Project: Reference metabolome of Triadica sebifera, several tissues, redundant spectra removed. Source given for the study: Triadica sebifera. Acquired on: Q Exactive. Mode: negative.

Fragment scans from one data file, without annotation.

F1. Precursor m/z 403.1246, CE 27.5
59.013 7
71.013 8
101.023 6
123.008 18
125.023 18
139.003 5
151.003 13
168.006 5
169.013 23
403.124 100

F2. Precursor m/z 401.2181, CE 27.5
59.013 67
71.013 35
85.028 8
89.023 30
101.023 21
113.023 11
119.034 11
221.154 13
369.061 8
401.218 100

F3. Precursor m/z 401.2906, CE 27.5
59.013 100
121.028 16
313.072 6

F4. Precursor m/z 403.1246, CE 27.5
59.013 10
71.013 7
101.023 5
107.013 4
123.008 20
125.023 19
151.003 14
168.006 5
169.013 25
403.125 100

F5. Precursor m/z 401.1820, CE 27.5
57.033 37
59.013 40
71.013 68
72.992 40
75.007 43
85.028 45
105.018 35
129.018 100
147.029 39
209.154 37

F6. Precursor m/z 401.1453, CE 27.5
59.013 100
123.008 13
125.023 31
146.036 19
164.048 14
168.006 15
169.013 36
179.071 53
211.025 46
271.046 67

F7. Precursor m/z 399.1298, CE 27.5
59.013 4
71.013 5
133.029 30
135.044 7
161.024 100
179.034 5
399.129 76

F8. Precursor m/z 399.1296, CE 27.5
59.013 10
71.013 7
107.013 5
123.008 19
125.023 18
139.003 6
140.011 5
151.003 11
169.014 22
399.130 100

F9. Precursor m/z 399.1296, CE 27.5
59.013 10
71.013 8
123.008 20
125.023 20
139.003 6
140.011 5
151.003 11
168.006 5
169.013 24
399.129 100

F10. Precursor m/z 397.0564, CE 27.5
214.998 4
242.993 19
270.988 65
271.993 4
298.983 48
299.991 100
300.994 7
397.057 93

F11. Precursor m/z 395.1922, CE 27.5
59.013 37
71.013 50
73.028 32
83.013 12
85.028 29
101.023 58
113.023 20
161.045 20
263.150 100
395.192 60

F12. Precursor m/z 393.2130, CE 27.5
59.013 100
71.013 8
89.023 10
101.023 5
125.024 7
169.013 7
317.095 6

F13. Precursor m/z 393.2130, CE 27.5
59.013 100
71.013 10
85.028 4
89.023 7
101.023 6
113.023 4
161.045 5
333.192 6
393.212 9

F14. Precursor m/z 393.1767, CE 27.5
59.013 33
71.013 48
73.028 29
85.028 26
101.023 50
113.023 22
161.045 23
169.013 18
261.134 94
393.177 100

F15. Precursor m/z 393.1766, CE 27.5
59.013 100
71.013 62
73.028 25
85.028 20
89.023 59
101.023 59
103.039 19
119.034 24
163.060 37
205.071 28

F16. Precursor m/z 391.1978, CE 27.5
59.013 100
71.013 9
89.023 11
101.023 5
113.023 5
119.034 5
125.023 4
169.013 5
301.036 5

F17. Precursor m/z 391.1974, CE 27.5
59.013 100
89.023 5

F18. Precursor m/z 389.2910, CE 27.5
59.012 100
180.187 24
194.209 27
248.080 26
336.953 27

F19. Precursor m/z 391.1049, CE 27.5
93.033 5
99.044 2
111.008 5
111.044 2
113.023 1
137.023 1
173.045 2
199.041 4
217.052 8
391.106 100

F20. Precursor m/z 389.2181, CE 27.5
59.013 100
71.013 73
85.028 11
89.023 89
101.023 36
113.023 28
119.034 37
153.091 13
179.055 9
209.154 10

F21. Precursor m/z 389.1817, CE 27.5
59.013 81
71.013 41
72.992 5
85.028 8
89.023 36
101.023 26
113.023 16
119.034 17
209.118 19
389.182 100

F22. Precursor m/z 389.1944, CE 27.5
59.013 36
163.112 15
185.118 14
191.143 13
207.100 41
245.192 23
247.095 17
289.181 87
307.192 62
329.172 100

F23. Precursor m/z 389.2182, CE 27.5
59.013 45
71.013 100
73.028 30
83.013 15
85.028 47
89.023 15
99.008 12
101.023 69
113.023 41
161.045 39

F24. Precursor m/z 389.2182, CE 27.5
59.013 50
71.013 100
73.028 24
85.028 39
89.023 30
101.023 55
113.023 43
155.107 48
161.045 35
227.165 89

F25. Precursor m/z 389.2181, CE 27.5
59.013 39
71.013 100
73.028 34
83.013 13
85.028 44
89.023 17
99.008 14
101.023 77
113.023 48
161.045 55

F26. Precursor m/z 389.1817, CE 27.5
59.013 100
71.012 6

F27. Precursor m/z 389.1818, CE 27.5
59.013 100
71.012 14
85.028 5
89.023 12
101.023 8
113.023 5
119.034 4

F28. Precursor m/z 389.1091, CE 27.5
59.013 7
71.013 8
101.023 7
107.013 7
123.008 27
125.023 26
139.003 8
151.003 21
169.013 38
389.109 100

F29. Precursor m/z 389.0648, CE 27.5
107.049 4
135.044 100
173.045 8
179.034 31
191.056 18
353.088 18

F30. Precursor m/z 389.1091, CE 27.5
59.012 5
71.012 7
101.023 7
123.008 22
125.023 22
139.003 6
140.010 5
151.003 13
169.013 22
389.109 100

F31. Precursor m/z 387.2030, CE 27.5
59.013 89
71.013 100
73.028 28
85.028 45
89.023 54
101.023 81
113.023 41
119.034 26
161.045 23
387.202 72

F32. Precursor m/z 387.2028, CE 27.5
59.013 56
71.013 100
73.028 33
85.028 46
89.023 28
101.023 87
113.023 43
161.045 42
225.149 39
387.203 24

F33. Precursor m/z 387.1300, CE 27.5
59.013 4
71.013 5
101.023 4
123.008 12
125.023 10
139.003 4
151.003 10
168.006 5
169.013 15
387.130 100

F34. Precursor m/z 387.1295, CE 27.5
59.013 5
71.013 6
101.023 6
123.008 19
125.023 16
139.003 6
140.011 6
151.003 14
169.013 20
387.130 100

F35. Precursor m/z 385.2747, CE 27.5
385.275 100

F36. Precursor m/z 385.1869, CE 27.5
59.013 77
71.013 100
75.007 34
85.028 46
89.023 49
101.023 35
113.023 37
125.023 33
169.013 31
385.187 76

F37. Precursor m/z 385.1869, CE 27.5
59.013 98
71.013 68
83.013 29
85.028 14
89.023 75
101.023 42
113.023 27
119.034 31
169.013 18
205.123 100

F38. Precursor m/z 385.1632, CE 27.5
59.013 39
93.070 9
121.101 71
137.060 23
155.070 29
165.053 13
165.091 100
177.052 16
209.043 9
385.163 6

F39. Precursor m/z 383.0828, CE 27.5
59.013 6
85.028 7
191.055 100

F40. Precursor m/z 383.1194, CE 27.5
59.013 14
72.992 19
73.028 13
87.007 23
125.023 15
191.055 100
198.904 12
301.950 11
356.922 14

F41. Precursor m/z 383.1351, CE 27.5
59.013 100
71.013 21
115.003 15
125.023 6
133.013 6
223.134 79
224.137 7
267.123 29
321.207 4

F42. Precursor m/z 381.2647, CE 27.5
59.013 100
217.002 12
365.028 9

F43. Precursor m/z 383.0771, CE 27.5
59.013 6
121.028 100
181.065 4
191.035 8
225.056 6
295.060 11
311.091 12
313.072 21
339.087 15
383.077 26

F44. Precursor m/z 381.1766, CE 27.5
59.012 32
71.013 44
73.028 21
83.013 17
85.028 27
101.023 56
113.023 18
161.045 18
235.118 100
381.177 18

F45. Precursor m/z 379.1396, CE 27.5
111.008 18
123.008 14
124.016 14
125.023 10
139.003 22
140.011 32
151.003 11
168.006 61
209.118 21
379.140 100

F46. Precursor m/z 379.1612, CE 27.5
59.013 86
71.013 71
73.028 17
89.023 100
99.008 21
101.023 45
113.023 21
119.034 20
149.045 39
379.161 25

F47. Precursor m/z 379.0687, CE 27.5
71.013 44
72.992 7
75.025 4
85.009 4
112.987 5
115.003 12
171.010 10
231.031 4
263.058 40
379.069 100

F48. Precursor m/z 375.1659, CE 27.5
59.013 66
71.013 100
71.069 31
85.028 28
89.023 73
96.959 21
101.023 42
113.023 39
119.034 27
161.044 23

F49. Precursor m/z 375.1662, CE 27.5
59.013 100
71.013 73
72.992 7
85.028 20
89.023 69
101.023 56
113.023 28
119.034 41
357.156 10
375.166 71

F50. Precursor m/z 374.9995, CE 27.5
59.013 44
67.944 18
71.013 19
119.049 64
185.007 19
203.035 21
215.002 21
255.088 40
287.019 100
331.010 44

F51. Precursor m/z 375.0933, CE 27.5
71.013 9
85.028 6
101.023 7
107.013 7
123.008 24
125.024 27
139.003 6
151.003 12
169.013 29
375.093 100

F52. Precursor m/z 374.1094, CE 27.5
59.013 7
122.036 9
152.034 100

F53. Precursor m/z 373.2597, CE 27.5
59.013 100
127.112 5
137.096 6
155.107 6
295.228 4
313.238 10
373.259 83

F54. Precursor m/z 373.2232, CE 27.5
59.013 100
71.013 86
73.028 11
85.028 25
89.023 76
101.023 63
113.023 35
119.034 35
161.045 25
373.222 40

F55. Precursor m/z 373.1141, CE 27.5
59.013 7
71.013 23
83.013 6
101.023 6
123.008 21
125.023 17
139.003 7
151.003 14
169.013 22
373.114 100

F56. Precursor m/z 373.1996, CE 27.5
59.013 11
165.128 21
247.206 11
273.186 6
291.197 100
292.200 11
313.178 10
373.200 7

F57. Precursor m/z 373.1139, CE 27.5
71.013 4
101.023 5
123.008 17
125.023 15
139.003 7
140.011 6
151.003 15
168.006 4
169.013 19
373.114 100

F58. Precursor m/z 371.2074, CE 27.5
59.013 66
71.013 100
73.028 32
83.013 17
85.028 47
89.023 20
101.023 75
113.023 39
161.045 38
371.207 23

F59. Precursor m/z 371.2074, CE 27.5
59.013 51
71.013 100
73.028 27
83.012 14
85.028 45
89.023 21
101.023 83
113.023 40
161.045 39
371.206 25

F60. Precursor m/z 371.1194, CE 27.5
59.012 45
71.013 86
72.992 100
75.008 56
87.008 56
89.023 34
103.003 51
115.003 43
191.019 40
191.056 41
